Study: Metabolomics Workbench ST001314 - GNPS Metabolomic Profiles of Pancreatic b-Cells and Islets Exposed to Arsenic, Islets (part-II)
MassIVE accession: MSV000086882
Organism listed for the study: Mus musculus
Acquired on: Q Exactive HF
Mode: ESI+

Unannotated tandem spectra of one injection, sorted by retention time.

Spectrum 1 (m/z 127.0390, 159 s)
peakList <- data.frame(productMz = c(81.0698, 82.0653, 95.0083, 97.0078, 99.0031, 109.0282, 111.0242, 113.0187, 127.0353),
  rel = c(4, 5, 5, 5, 22, 4, 6, 100, 60))

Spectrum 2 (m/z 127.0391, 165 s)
peakList <- data.frame(productMz = c(82.0645, 95.0079, 97.0070, 99.0030, 109.0277, 111.0220, 113.0187, 127.0352),
  rel = c(4, 5, 4, 23, 4, 5, 100, 59))

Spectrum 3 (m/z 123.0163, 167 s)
peakList <- data.frame(productMz = c(78.9964, 84.0802, 88.9524, 93.0131, 97.0073, 97.0765, 106.9626, 111.0232),
  rel = c(5, 6, 75, 13, 25, 6, 13, 100))

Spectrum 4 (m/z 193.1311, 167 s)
peakList <- data.frame(productMz = c(56.9649, 58.0656, 72.9373, 84.9598, 90.9475, 100.9907, 105.9582, 116.9756, 121.9498, 123.9680, 125.9610, 128.9570, 130.9537, 132.9719, 134.9843, 135.0441, 136.9539, 146.9675, 146.9958, 147.9652, 148.9648, 148.9888, 150.9821, 159.0122, 160.9659, 164.9797, 165.0078, 165.9765, 167.9834, 174.9908, 177.9555, 178.9730, 179.9548, 182.9860, 183.0173, 193.1285),
  rel = c(4, 18, 7, 18, 9, 7, 10, 26, 5, 5, 4, 4, 8, 40, 8, 100, 6, 12, 9, 11, 12, 4, 17, 4, 26, 25, 15, 10, 4, 9, 3, 25, 4, 4, 7, 12))

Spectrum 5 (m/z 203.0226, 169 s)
peakList <- data.frame(productMz = c(84.9595, 86.0958, 103.0948, 152.9862, 170.9948, 171.0624, 174.9856, 185.0055, 189.0040),
  rel = c(4, 7, 3, 4, 29, 6, 6, 6, 100))

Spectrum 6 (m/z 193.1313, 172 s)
peakList <- data.frame(productMz = c(56.9427, 58.0655, 72.9375, 84.9596, 90.9478, 100.9908, 103.9394, 105.9584, 116.9757, 118.9431, 123.9687, 130.9541, 132.9716, 134.9869, 135.0439, 136.9538, 145.9649, 146.9687, 146.9958, 147.9653, 148.9646, 150.9826, 159.0138, 160.9649, 161.0143, 164.9793, 165.0082, 165.9769, 174.9921, 178.9612, 178.9729, 179.0271, 179.9527, 182.9873, 183.0198, 193.1308),
  rel = c(4, 15, 9, 17, 9, 9, 8, 10, 26, 9, 5, 7, 51, 5, 100, 9, 4, 15, 9, 16, 14, 15, 4, 30, 5, 22, 15, 10, 8, 21, 23, 4, 4, 5, 7, 17))

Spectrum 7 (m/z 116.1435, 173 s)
peakList <- data.frame(productMz = c(71.9520, 74.0963, 84.9597, 88.0757, 102.9702, 116.1433),
  rel = c(4, 3, 100, 3, 18, 12))

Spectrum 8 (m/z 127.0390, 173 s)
peakList <- data.frame(productMz = c(80.9919, 82.0642, 95.0078, 97.0060, 99.0032, 109.0270, 111.0218, 113.0188),
  rel = c(3, 3, 5, 4, 21, 4, 5, 100))

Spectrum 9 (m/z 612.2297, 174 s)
peakList <- data.frame(productMz = c(68.0208, 185.0233, 198.0552, 212.0691, 230.0814, 239.0715, 252.0654, 257.0789, 266.0800, 269.0913, 270.0769, 284.0908, 287.1019, 302.1014, 310.1050, 328.1173, 337.1196, 340.1280, 355.1279, 356.1225, 368.1570, 421.1402, 422.1689, 438.1644, 439.1808, 440.1816, 466.1609, 467.1634, 479.1876, 484.1711, 550.2214, 551.2216, 568.2380, 594.2158, 595.2064, 612.2294),
  rel = c(4, 2, 2, 3, 2, 2, 4, 2, 2, 12, 3, 11, 3, 9, 3, 2, 3, 3, 11, 3, 3, 2, 2, 11, 2, 3, 13, 2, 2, 10, 3, 2, 8, 5, 6, 100))

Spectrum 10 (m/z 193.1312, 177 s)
peakList <- data.frame(productMz = c(56.9647, 58.0650, 72.9368, 84.9594, 90.9476, 100.9909, 103.9394, 105.9573, 116.9758, 118.9428, 121.9496, 123.9664, 128.9849, 130.9551, 132.9683, 134.9841, 135.0440, 136.9521, 145.9622, 146.9679, 146.9957, 147.9661, 148.9637, 150.9813, 159.0127, 160.9656, 161.0103, 164.9796, 165.0074, 165.9764, 174.9895, 175.0294, 178.9720, 179.9537, 183.0161, 193.1294),
  rel = c(5, 18, 12, 20, 16, 8, 12, 9, 35, 8, 8, 8, 4, 6, 54, 10, 100, 11, 5, 19, 14, 19, 18, 23, 6, 32, 4, 32, 19, 12, 8, 5, 38, 4, 7, 18))

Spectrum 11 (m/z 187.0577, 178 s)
peakList <- data.frame(productMz = c(80.9450, 88.0212, 98.9555, 108.9594, 116.9660, 130.9816, 131.9531, 144.9612, 144.9977, 146.9767, 154.9827, 159.0132, 159.9842, 172.9573, 172.9921, 173.9938, 187.0570),
  rel = c(24, 4, 8, 4, 36, 16, 14, 11, 32, 6, 15, 4, 18, 3, 100, 6, 59))

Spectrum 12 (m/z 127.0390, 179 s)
peakList <- data.frame(productMz = c(80.9921, 82.0651, 95.0075, 97.0066, 99.0031, 109.0278, 111.0225, 113.0187),
  rel = c(4, 3, 5, 3, 22, 4, 4, 100))

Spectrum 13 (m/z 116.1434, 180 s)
peakList <- data.frame(productMz = c(71.9517, 74.0965, 84.9596, 102.9701, 116.1433),
  rel = c(3, 4, 100, 17, 13))

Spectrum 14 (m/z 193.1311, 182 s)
peakList <- data.frame(productMz = c(56.9426, 58.0653, 72.9369, 74.9527, 84.9597, 90.9475, 100.9909, 103.9392, 104.9628, 105.9582, 116.9766, 118.9434, 121.9504, 128.9863, 130.9532, 132.9726, 134.9880, 135.0441, 136.9538, 146.9674, 146.9953, 147.9658, 148.9643, 150.9791, 159.0135, 160.9656, 164.9803, 165.0081, 165.9769, 174.9933, 175.0278, 178.9728, 179.9565, 182.9865, 183.0193, 193.1311),
  rel = c(6, 16, 18, 6, 24, 19, 12, 12, 8, 13, 39, 10, 10, 8, 9, 70, 7, 100, 9, 24, 17, 22, 20, 22, 11, 41, 37, 21, 12, 8, 7, 45, 8, 7, 10, 25))

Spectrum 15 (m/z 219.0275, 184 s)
peakList <- data.frame(productMz = c(84.9595, 136.9291, 154.9407, 155.0019, 156.9915, 172.9529, 173.0123, 175.0007, 177.1637, 182.9031, 186.9657, 186.9986, 190.9572, 190.9961, 191.0284, 192.9635, 201.0132, 203.1421, 204.9720, 205.0110, 206.0130, 206.9793, 219.0250),
  rel = c(10, 4, 11, 4, 5, 20, 8, 15, 3, 4, 3, 17, 8, 14, 5, 4, 3, 8, 3, 100, 3, 10, 10))

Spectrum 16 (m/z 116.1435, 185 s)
peakList <- data.frame(productMz = c(71.9520, 74.0965, 84.9596, 102.9701, 116.1434),
  rel = c(3, 3, 100, 17, 14))

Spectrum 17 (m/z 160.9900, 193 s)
peakList <- data.frame(productMz = c(80.9447, 82.9416, 84.9598, 88.0210, 92.9497, 96.9374, 98.9591, 103.9389, 110.9591, 114.9483, 114.9649, 115.0142, 116.0526, 116.9652, 118.9615, 119.0846, 121.9495, 127.0337, 128.9636, 129.0300, 130.9818, 131.9532, 132.9558, 132.9803, 133.0651, 133.9789, 142.9382, 144.9766, 144.9982, 146.9735, 146.9948, 147.0221, 147.9574, 150.9805, 156.9975, 159.0137),
  rel = c(13, 7, 15, 9, 18, 28, 20, 9, 4, 21, 4, 13, 6, 23, 15, 5, 7, 5, 4, 12, 17, 7, 27, 28, 7, 4, 4, 6, 9, 15, 100, 9, 4, 5, 4, 92))

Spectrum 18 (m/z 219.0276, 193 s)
peakList <- data.frame(productMz = c(56.9652, 84.9601, 136.9303, 141.0021, 154.9416, 156.9914, 172.9511, 173.0119, 175.0017, 182.9024, 186.9981, 189.0165, 190.9571, 190.9959, 191.0272, 191.0570, 203.1435, 205.0112, 206.9801, 219.0241),
  rel = c(3, 6, 4, 3, 8, 3, 20, 7, 17, 3, 15, 3, 8, 15, 5, 4, 8, 100, 9, 14))

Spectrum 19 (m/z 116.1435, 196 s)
peakList <- data.frame(productMz = c(71.9518, 84.9596, 102.9700, 116.1432),
  rel = c(4, 100, 17, 10))

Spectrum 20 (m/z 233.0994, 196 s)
peakList <- data.frame(productMz = c(84.9593, 129.0517, 136.9319, 154.9412, 158.9276, 166.9821, 172.9504, 173.0143, 176.9396, 182.9031, 186.9935, 187.0288, 192.9635, 200.9477, 200.9836, 204.9341, 205.0062, 208.9554, 215.0231, 218.9456, 219.0239, 219.9457, 221.9294, 233.1004),
  rel = c(11, 5, 4, 4, 9, 3, 7, 4, 4, 3, 5, 4, 5, 3, 4, 5, 7, 3, 5, 18, 13, 4, 3, 100))

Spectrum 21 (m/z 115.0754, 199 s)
peakList <- data.frame(productMz = c(55.0182, 64.9272, 69.0701, 70.0649, 74.0968, 80.0582, 83.0496, 87.0442, 87.0552, 88.0757, 97.0283, 97.0650),
  rel = c(39, 32, 54, 100, 46, 26, 30, 80, 27, 90, 62, 51))

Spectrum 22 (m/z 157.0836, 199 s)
peakList <- data.frame(productMz = c(74.9305, 78.9497, 84.9596, 88.9524, 91.9402, 92.9001, 92.9493, 97.0644, 102.9703, 106.9630, 111.0430, 111.0806, 112.9660, 114.9706, 115.9703, 120.9794, 124.9258, 124.9739, 128.9865, 129.9858, 130.9823, 138.9892, 142.9374, 143.0011, 144.0009, 155.0018),
  rel = c(4, 4, 26, 100, 4, 9, 12, 3, 10, 19, 4, 3, 14, 14, 8, 6, 4, 7, 22, 11, 3, 4, 10, 15, 9, 6))

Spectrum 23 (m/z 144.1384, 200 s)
peakList <- data.frame(productMz = c(55.0546, 56.9651, 62.0602, 84.9597, 98.9865, 99.0439, 102.9702, 116.9972, 120.9809, 130.9818, 135.0080, 144.1385),
  rel = c(4, 3, 15, 100, 17, 3, 16, 19, 5, 20, 19, 5))

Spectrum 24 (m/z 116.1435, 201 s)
peakList <- data.frame(productMz = c(71.9518, 84.9597, 102.9702, 116.1433),
  rel = c(3, 100, 18, 11))

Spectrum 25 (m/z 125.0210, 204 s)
peakList <- data.frame(productMz = c(78.9968, 79.0538, 88.9526, 93.0122, 97.0076, 97.0640, 106.9628, 111.0233),
  rel = c(6, 6, 36, 11, 18, 4, 5, 100))

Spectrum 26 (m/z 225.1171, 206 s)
peakList <- data.frame(productMz = c(134.0902, 136.0682, 161.0771, 161.1030, 162.0846, 179.1117, 180.1188, 208.0910, 225.1170),
  rel = c(10, 5, 3, 6, 21, 100, 5, 4, 45))

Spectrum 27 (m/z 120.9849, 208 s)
peakList <- data.frame(productMz = c(51.8095, 57.3676, 66.7615, 79.0537, 80.5974, 85.9628, 88.2473, 105.0322),
  rel = c(38, 40, 47, 44, 44, 55, 41, 100))

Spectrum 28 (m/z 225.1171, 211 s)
peakList <- data.frame(productMz = c(134.0900, 136.0690, 161.1043, 162.0847, 179.1114, 180.1182, 225.1169),
  rel = c(10, 5, 5, 25, 100, 6, 42))

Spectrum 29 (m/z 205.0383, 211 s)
peakList <- data.frame(productMz = c(84.9596, 127.9553, 133.0166, 144.9913, 145.9663, 159.9449, 163.0023, 163.9768, 172.9476, 172.9847, 175.0012, 176.9811, 177.0430, 177.9564, 186.9989, 190.9957, 191.9705),
  rel = c(8, 4, 6, 5, 10, 4, 10, 10, 6, 11, 7, 8, 14, 18, 6, 100, 15))

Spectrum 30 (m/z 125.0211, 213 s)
peakList <- data.frame(productMz = c(79.0541, 84.0806, 88.9525, 92.9496, 93.0126, 97.0073, 97.0635, 97.0762, 108.0444, 111.0232),
  rel = c(5, 4, 27, 3, 11, 17, 5, 4, 3, 100))

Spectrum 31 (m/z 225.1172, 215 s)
peakList <- data.frame(productMz = c(84.9594, 134.0897, 136.0696, 161.0780, 161.1045, 162.0850, 179.1116, 180.1171, 208.0913, 210.9517, 225.1176),
  rel = c(4, 11, 6, 4, 6, 26, 100, 6, 3, 6, 37))

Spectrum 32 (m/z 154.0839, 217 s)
peakList <- data.frame(productMz = c(71.9518, 72.9371, 84.9595, 85.9630, 86.9540, 86.9644, 90.9033, 90.9474, 95.0084, 99.0028, 102.9472, 102.9703, 103.9741, 104.9633, 106.9434, 108.9582, 111.0229, 113.0187, 122.0574, 122.9290, 122.9729, 123.0025, 136.9529, 140.9400, 141.0131, 154.0861),
  rel = c(7, 5, 38, 26, 8, 4, 13, 16, 5, 10, 4, 7, 5, 6, 5, 8, 5, 100, 4, 5, 4, 9, 4, 13, 58, 5))

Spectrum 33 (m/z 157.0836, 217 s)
peakList <- data.frame(productMz = c(69.0694, 74.9301, 78.9486, 84.9598, 88.9525, 92.9004, 92.9494, 97.0632, 102.9688, 106.9633, 110.9573, 111.0785, 112.9657, 114.9711, 115.9682, 120.9785, 124.9254, 124.9729, 128.9869, 129.9853, 130.9800, 138.9871, 142.9377, 143.0011, 144.0014, 155.0004, 157.0819),
  rel = c(3, 3, 5, 17, 100, 12, 14, 5, 6, 19, 3, 4, 14, 11, 5, 4, 5, 9, 20, 10, 4, 5, 11, 15, 12, 5, 87))

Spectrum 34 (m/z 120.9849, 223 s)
peakList <- data.frame(productMz = c(51.9817, 79.0537, 95.0481, 104.0709, 105.0332),
  rel = c(47, 100, 69, 90, 98))

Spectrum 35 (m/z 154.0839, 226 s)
peakList <- data.frame(productMz = c(71.9517, 72.9373, 84.9596, 85.9630, 86.9540, 86.9645, 90.9030, 90.9475, 95.0088, 99.0032, 102.9702, 103.9740, 104.9629, 106.9428, 108.9583, 111.0233, 113.0188, 122.9289, 123.0030, 127.0349, 136.9537, 140.9401, 141.0133, 154.0847),
  rel = c(7, 5, 35, 27, 9, 4, 11, 11, 4, 11, 6, 5, 7, 6, 7, 4, 100, 4, 10, 4, 3, 12, 56, 6))

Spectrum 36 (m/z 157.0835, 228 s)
peakList <- data.frame(productMz = c(74.9306, 84.9595, 86.0966, 88.9524, 92.9011, 92.9495, 97.0645, 102.9704, 106.9629, 111.0802, 112.9657, 114.9710, 115.9701, 120.9797, 124.9273, 124.9735, 128.9866, 129.9857, 138.9883, 142.9370, 143.0010, 144.0008, 155.0030),
  rel = c(4, 19, 3, 100, 7, 15, 3, 7, 16, 3, 10, 9, 6, 5, 4, 7, 18, 12, 3, 8, 14, 8, 5))

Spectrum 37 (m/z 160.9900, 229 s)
peakList <- data.frame(productMz = c(80.9446, 82.9418, 84.9593, 88.0210, 92.9497, 96.9375, 98.9588, 103.9394, 105.0687, 111.0446, 114.9481, 115.0149, 115.0748, 116.0525, 116.9656, 118.9644, 119.0316, 119.0861, 121.9498, 127.0338, 129.0304, 130.9812, 131.9529, 132.9567, 132.9807, 133.0252, 133.0644, 133.1008, 144.9762, 144.9978, 146.9729, 146.9934, 147.0228, 156.9977, 158.9853, 159.0134),
  rel = c(13, 6, 9, 10, 20, 34, 15, 8, 4, 4, 26, 24, 4, 8, 30, 14, 5, 5, 6, 12, 24, 13, 8, 37, 23, 6, 9, 4, 6, 11, 25, 98, 12, 8, 5, 100))

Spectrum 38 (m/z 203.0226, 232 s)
peakList <- data.frame(productMz = c(56.9650, 70.9802, 84.9596, 86.0956, 110.9749, 132.1020, 156.9794, 170.9910, 173.0053, 174.9893, 185.0075, 189.0038, 193.0015),
  rel = c(6, 5, 4, 5, 4, 6, 5, 17, 3, 19, 11, 100, 6))

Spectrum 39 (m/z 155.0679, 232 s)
peakList <- data.frame(productMz = c(80.9929, 84.9596, 86.9551, 86.9650, 90.9032, 90.9480, 95.0080, 99.0033, 104.9638, 106.9432, 113.0188, 122.9296, 123.0023, 127.0357, 140.9400, 141.0132, 155.0676),
  rel = c(5, 11, 8, 3, 11, 3, 12, 7, 8, 4, 100, 8, 14, 4, 7, 58, 4))

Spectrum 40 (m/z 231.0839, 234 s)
peakList <- data.frame(productMz = c(84.9596, 144.9974, 164.9820, 168.9741, 170.9130, 183.9117, 184.9687, 185.0083, 187.0203, 187.0569, 188.9261, 198.9870, 199.0225, 199.9427, 199.9801, 201.9227, 203.0200, 203.9384, 213.9601, 216.9203, 217.0313, 217.9546, 219.9329, 231.0835),
  rel = c(5, 3, 2, 4, 2, 17, 5, 2, 2, 2, 5, 15, 3, 6, 2, 8, 6, 4, 3, 3, 6, 10, 4, 100))
